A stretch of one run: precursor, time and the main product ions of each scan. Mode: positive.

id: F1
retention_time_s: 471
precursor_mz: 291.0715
MZ: [83.051, 91.054, 95.090, 107.084, 117.029, 135.044, 145.025, 163.039, 164.043, 203.103]
y: [77, 69, 78, 59, 154, 69, 214, 1000, 129, 57]

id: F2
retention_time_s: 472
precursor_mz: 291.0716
MZ: [83.051, 89.039, 117.033, 135.048, 145.027, 145.071, 163.040, 164.040, 169.084, 169.115]
y: [81, 84, 128, 122, 178, 76, 1000, 127, 69, 65]

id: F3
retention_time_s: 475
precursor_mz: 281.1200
MZ: [83.049, 84.053, 93.075, 95.053, 105.082, 134.064, 153.125, 157.097, 165.092, 213.159]
y: [1000, 174, 47, 111, 55, 51, 50, 56, 66, 50]

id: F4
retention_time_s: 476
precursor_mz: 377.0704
MZ: [177.054, 288.064, 313.043, 316.056, 317.066, 344.056, 345.059, 347.038, 362.063, 363.069]
y: [97, 138, 76, 482, 94, 399, 133, 220, 1000, 174]

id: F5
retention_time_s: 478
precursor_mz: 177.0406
MZ: [77.038, 79.054, 91.056, 93.071, 103.053, 105.043, 105.070, 121.067, 131.048, 159.046]
y: [737, 272, 473, 330, 1000, 143, 489, 330, 534, 146]

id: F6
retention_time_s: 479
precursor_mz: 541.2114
MZ: [93.072, 121.101, 149.059, 149.095, 167.068, 167.105, 177.055, 178.059, 195.066, 343.154]
y: [52, 164, 248, 127, 94, 228, 1000, 102, 368, 172]

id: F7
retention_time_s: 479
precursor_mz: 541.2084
MZ: [121.101, 149.059, 149.095, 167.070, 167.105, 177.054, 178.057, 195.065, 325.144, 343.154]
y: [135, 257, 129, 89, 226, 1000, 100, 391, 61, 176]

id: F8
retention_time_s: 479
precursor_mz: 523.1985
MZ: [121.100, 149.059, 149.090, 167.067, 167.105, 177.055, 178.055, 195.064, 297.144, 343.155]
y: [121, 275, 157, 165, 235, 1000, 110, 276, 81, 100]

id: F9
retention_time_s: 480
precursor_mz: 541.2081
MZ: [93.070, 121.101, 149.060, 149.095, 167.071, 167.107, 177.055, 178.058, 195.065, 343.153]
y: [55, 117, 202, 105, 98, 211, 1000, 104, 355, 156]

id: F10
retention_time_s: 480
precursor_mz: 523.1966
MZ: [93.069, 121.102, 149.060, 167.075, 167.106, 177.054, 178.062, 195.064, 325.126, 343.152]
y: [88, 106, 272, 61, 168, 1000, 70, 260, 49, 109]

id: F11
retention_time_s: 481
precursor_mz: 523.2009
MZ: [121.062, 121.101, 149.059, 149.094, 167.070, 167.104, 177.054, 178.058, 195.066, 343.152]
y: [85, 161, 233, 88, 61, 139, 1000, 147, 207, 77]

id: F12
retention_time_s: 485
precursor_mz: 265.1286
MZ: [69.032, 83.050, 91.056, 97.029, 105.071, 111.050, 119.089, 121.063, 149.066, 149.096]
y: [130, 1000, 142, 225, 165, 115, 137, 170, 217, 318]

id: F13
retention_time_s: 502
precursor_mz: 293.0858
MZ: [83.045, 91.054, 107.046, 119.049, 126.061, 131.093, 147.044, 148.048, 169.112, 236.168]
y: [22, 28, 20, 199, 19, 19, 1000, 120, 24, 25]

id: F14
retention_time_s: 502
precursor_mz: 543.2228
MZ: [123.116, 149.059, 151.112, 169.123, 177.054, 178.055, 195.066, 327.165, 345.170, 346.172]
y: [124, 129, 91, 508, 1000, 114, 240, 124, 519, 131]

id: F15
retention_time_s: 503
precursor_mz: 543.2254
MZ: [123.116, 149.058, 169.122, 177.054, 178.057, 187.133, 195.065, 327.165, 345.169, 346.175]
y: [95, 106, 528, 1000, 100, 114, 221, 107, 637, 113]

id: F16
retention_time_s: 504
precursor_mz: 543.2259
MZ: [123.118, 149.060, 169.123, 177.054, 178.058, 187.132, 195.066, 345.172, 346.174, 363.183]
y: [112, 99, 476, 1000, 129, 104, 206, 545, 118, 109]

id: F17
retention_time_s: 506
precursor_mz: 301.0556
MZ: [91.054, 119.090, 132.075, 255.200, 286.047, 287.053, 299.051]
y: [91, 97, 126, 95, 1000, 219, 104]

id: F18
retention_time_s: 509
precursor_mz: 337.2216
MZ: [79.053, 81.069, 93.070, 95.085, 105.070, 107.085, 109.101, 119.085, 121.101, 135.116]
y: [494, 652, 723, 448, 470, 1000, 367, 669, 458, 388]

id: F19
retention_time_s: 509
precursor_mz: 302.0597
MZ: [84.054, 121.025, 121.096, 123.118, 140.009, 168.007, 269.045, 286.047, 287.049, 288.052]
y: [37, 37, 48, 56, 40, 128, 77, 1000, 167, 54]

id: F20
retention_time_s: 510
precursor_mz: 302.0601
MZ: [81.068, 99.043, 107.084, 121.029, 123.005, 168.004, 191.175, 269.041, 286.047, 287.052]
y: [39, 36, 50, 43, 54, 80, 32, 47, 1000, 135]

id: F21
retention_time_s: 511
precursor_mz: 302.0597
MZ: [95.082, 107.090, 121.032, 133.101, 147.117, 168.003, 269.054, 286.048, 287.048, 288.056]
y: [40, 44, 38, 38, 42, 172, 33, 1000, 254, 35]

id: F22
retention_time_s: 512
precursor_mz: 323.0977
MZ: [71.048, 97.064, 107.086, 117.034, 137.057, 145.028, 146.039, 149.062, 177.054, 178.057]
y: [18, 20, 20, 41, 21, 245, 19, 21, 1000, 117]

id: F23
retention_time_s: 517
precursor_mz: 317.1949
MZ: [93.069, 95.083, 105.069, 107.083, 119.085, 121.102, 135.118, 147.120, 302.041, 303.050]
y: [216, 267, 165, 222, 278, 214, 182, 227, 1000, 190]

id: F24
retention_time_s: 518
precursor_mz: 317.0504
MZ: [69.073, 81.069, 93.072, 95.089, 105.067, 107.086, 109.065, 123.115, 199.153, 302.043]
y: [228, 344, 214, 171, 168, 212, 192, 215, 190, 1000]

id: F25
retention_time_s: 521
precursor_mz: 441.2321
MZ: [81.070, 95.085, 107.086, 109.064, 121.101, 123.117, 137.094, 147.116, 161.133, 301.214]
y: [578, 607, 747, 594, 636, 498, 508, 507, 531, 1000]

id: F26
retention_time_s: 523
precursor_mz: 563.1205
MZ: [97.028, 201.120, 315.089, 316.090, 383.177]
y: [26, 31, 1000, 212, 26]

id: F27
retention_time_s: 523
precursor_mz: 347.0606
MZ: [153.019, 159.111, 163.121, 171.120, 287.075, 317.014, 318.038, 331.967, 332.056, 333.061]
y: [66, 49, 72, 49, 48, 53, 52, 57, 1000, 150]

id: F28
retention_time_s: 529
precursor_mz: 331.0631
MZ: [109.064, 121.098, 133.138, 147.114, 193.092, 316.057, 317.059]
y: [170, 124, 120, 115, 124, 1000, 156]

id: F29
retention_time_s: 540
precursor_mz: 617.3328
MZ: [115.042, 139.098, 161.138, 213.167, 243.198, 269.230, 287.239, 305.247, 306.248, 323.265]
y: [61, 54, 61, 62, 63, 170, 221, 1000, 203, 339]

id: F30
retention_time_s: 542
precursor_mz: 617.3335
MZ: [147.116, 149.134, 269.228, 287.236, 288.235, 305.250, 306.249, 323.254, 324.259, 467.309]
y: [53, 55, 196, 321, 74, 1000, 307, 280, 73, 52]

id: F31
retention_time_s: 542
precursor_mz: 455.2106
MZ: [101.022, 119.086, 121.101, 123.118, 137.098, 147.081, 165.092, 166.095, 183.099, 193.086]
y: [220, 179, 161, 167, 159, 430, 1000, 147, 209, 200]

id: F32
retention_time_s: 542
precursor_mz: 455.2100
MZ: [101.024, 119.086, 123.115, 137.097, 147.079, 165.092, 166.091, 175.074, 183.103, 193.087]
y: [277, 201, 140, 137, 419, 1000, 121, 179, 181, 251]

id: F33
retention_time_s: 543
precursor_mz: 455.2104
MZ: [101.024, 119.086, 121.099, 137.095, 139.112, 147.080, 165.090, 175.073, 183.100, 193.085]
y: [231, 131, 130, 155, 113, 493, 1000, 129, 186, 226]

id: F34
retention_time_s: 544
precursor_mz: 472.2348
MZ: [101.023, 119.085, 147.079, 165.090, 175.075, 183.100, 193.085, 211.096, 315.193, 333.205]
y: [284, 169, 342, 1000, 152, 285, 390, 198, 172, 213]

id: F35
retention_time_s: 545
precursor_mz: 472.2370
MZ: [101.027, 139.109, 147.083, 165.090, 166.090, 183.100, 193.086, 211.095, 273.185, 315.201]
y: [222, 235, 374, 1000, 223, 483, 417, 245, 253, 223]

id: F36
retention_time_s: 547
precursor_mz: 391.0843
MZ: [181.046, 183.029, 302.083, 330.076, 358.077, 375.076, 376.080, 377.148]
y: [220, 188, 197, 365, 569, 250, 1000, 283]

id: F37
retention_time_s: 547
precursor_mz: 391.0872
MZ: [81.076, 287.097, 330.082, 331.082, 358.078, 359.089, 361.092, 375.068, 376.077, 377.086]
y: [88, 91, 233, 136, 296, 138, 105, 113, 1000, 115]

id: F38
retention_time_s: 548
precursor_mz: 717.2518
MZ: [149.096, 167.104, 177.054, 178.057, 195.067, 321.094, 339.108, 340.116, 343.166, 357.140]
y: [16, 15, 1000, 129, 41, 40, 230, 33, 37, 19]

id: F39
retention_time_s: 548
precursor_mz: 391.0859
MZ: [302.073, 330.069, 331.083, 358.066, 358.154, 359.081, 361.078, 375.073, 376.081, 377.087]
y: [199, 451, 164, 413, 73, 218, 96, 199, 1000, 224]

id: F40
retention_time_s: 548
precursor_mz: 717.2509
MZ: [177.055, 178.056, 195.067, 319.225, 321.093, 321.132, 339.108, 340.108, 343.143, 515.128]
y: [1000, 146, 49, 19, 46, 33, 260, 48, 41, 19]

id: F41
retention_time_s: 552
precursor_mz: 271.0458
MZ: [85.033, 91.055, 105.071, 107.087, 127.109, 149.024, 153.016, 199.075, 227.071]
y: [119, 209, 217, 161, 136, 535, 577, 1000, 146]

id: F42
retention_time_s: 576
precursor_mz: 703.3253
MZ: [235.160, 269.220, 287.232, 288.238, 305.246, 306.249, 323.249, 518.264, 553.298, 571.307]
y: [59, 95, 291, 104, 1000, 211, 57, 59, 80, 111]

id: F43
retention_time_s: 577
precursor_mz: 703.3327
MZ: [177.127, 269.223, 287.230, 305.248, 306.253, 323.242, 323.314, 324.258, 437.337, 553.305]
y: [64, 66, 156, 1000, 252, 79, 54, 79, 55, 64]

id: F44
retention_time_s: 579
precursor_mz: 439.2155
MZ: [81.070, 109.098, 123.081, 147.115, 149.133, 281.191, 299.197, 317.212, 318.212, 335.220]
y: [277, 259, 270, 260, 533, 271, 478, 922, 270, 1000]

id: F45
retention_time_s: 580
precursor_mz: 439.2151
MZ: [95.085, 121.100, 123.079, 125.061, 127.074, 149.133, 271.204, 299.202, 317.210, 335.221]
y: [366, 354, 336, 281, 279, 452, 266, 524, 881, 1000]

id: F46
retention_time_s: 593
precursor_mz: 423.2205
MZ: [81.070, 93.070, 107.085, 109.101, 119.085, 121.099, 123.113, 133.101, 135.116, 217.122]
y: [878, 699, 741, 693, 750, 759, 682, 1000, 910, 582]

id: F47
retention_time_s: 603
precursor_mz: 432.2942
MZ: [70.065, 70.097, 109.100, 123.117, 130.085, 135.113, 163.139, 175.148, 303.237, 321.244]
y: [1000, 121, 159, 146, 285, 118, 155, 149, 132, 130]

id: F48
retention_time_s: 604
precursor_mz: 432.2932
MZ: [70.064, 81.068, 130.091, 131.085, 135.115, 145.101, 171.114, 227.176, 285.222, 321.243]
y: [1000, 101, 182, 96, 175, 133, 94, 88, 82, 98]

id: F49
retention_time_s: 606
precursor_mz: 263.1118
MZ: [83.050, 95.086, 97.027, 105.069, 111.044, 119.085, 123.083, 135.081, 147.079, 161.064]
y: [1000, 348, 181, 147, 143, 110, 142, 105, 100, 108]

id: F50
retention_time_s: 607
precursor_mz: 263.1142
MZ: [67.054, 69.033, 83.049, 95.084, 105.069, 111.045, 119.088, 123.080, 133.066, 161.057]
y: [97, 86, 1000, 454, 91, 230, 76, 78, 88, 89]

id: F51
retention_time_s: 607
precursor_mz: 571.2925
MZ: [81.069, 121.100, 147.114, 149.131, 175.146, 213.167, 269.226, 287.240, 305.247, 306.252]
y: [107, 203, 103, 102, 157, 129, 255, 432, 1000, 285]

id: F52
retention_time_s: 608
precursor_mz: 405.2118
MZ: [81.070, 93.070, 95.086, 109.102, 121.098, 123.119, 131.085, 133.099, 283.204, 301.218]
y: [602, 656, 983, 499, 554, 748, 545, 521, 1000, 795]

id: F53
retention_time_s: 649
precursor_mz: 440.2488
MZ: [107.085, 121.102, 123.116, 133.104, 151.112, 159.115, 179.104, 199.147, 283.207, 319.223]
y: [176, 125, 162, 221, 1000, 123, 351, 160, 144, 260]

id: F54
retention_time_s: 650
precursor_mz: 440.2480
MZ: [133.101, 139.113, 151.110, 179.105, 199.143, 283.209, 301.220, 302.217, 317.216, 319.228]
y: [215, 132, 1000, 342, 139, 155, 144, 142, 153, 213]

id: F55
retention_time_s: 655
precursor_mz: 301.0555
MZ: [153.019, 223.040, 224.042, 225.053, 241.055, 255.064, 256.067, 269.044, 283.061, 284.062]
y: [298, 1000, 155, 231, 135, 879, 246, 314, 505, 147]

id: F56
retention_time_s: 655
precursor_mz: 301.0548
MZ: [153.019, 223.039, 224.044, 225.054, 241.050, 255.065, 256.067, 269.046, 283.060, 284.064]
y: [382, 901, 132, 175, 151, 1000, 151, 344, 619, 137]

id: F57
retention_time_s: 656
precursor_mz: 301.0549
MZ: [153.018, 223.038, 224.041, 225.054, 241.049, 255.065, 256.069, 269.044, 283.059, 284.065]
y: [389, 1000, 151, 157, 159, 903, 165, 394, 615, 131]

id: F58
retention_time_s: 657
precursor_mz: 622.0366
MZ: [99.042, 320.042, 323.053, 329.031, 472.032, 479.057, 479.164, 480.075, 620.040]
y: [205, 186, 1000, 369, 232, 680, 304, 266, 209]

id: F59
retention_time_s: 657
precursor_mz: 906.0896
MZ: [285.075, 301.075, 620.036, 621.044, 622.051, 622.244, 623.062, 624.067, 625.064]
y: [51, 27, 45, 253, 1000, 54, 511, 141, 60]

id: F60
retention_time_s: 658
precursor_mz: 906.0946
MZ: [285.068, 620.049, 621.054, 622.053, 623.061, 623.139, 624.057, 624.145, 625.045, 625.097]
y: [40, 52, 191, 1000, 577, 154, 122, 73, 40, 53]

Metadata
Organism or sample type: Eremophila platycalyx
MS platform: micrOTOF-Q II
Material: leaf extract
Setting: eremean
Phylogenetic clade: h11
Project: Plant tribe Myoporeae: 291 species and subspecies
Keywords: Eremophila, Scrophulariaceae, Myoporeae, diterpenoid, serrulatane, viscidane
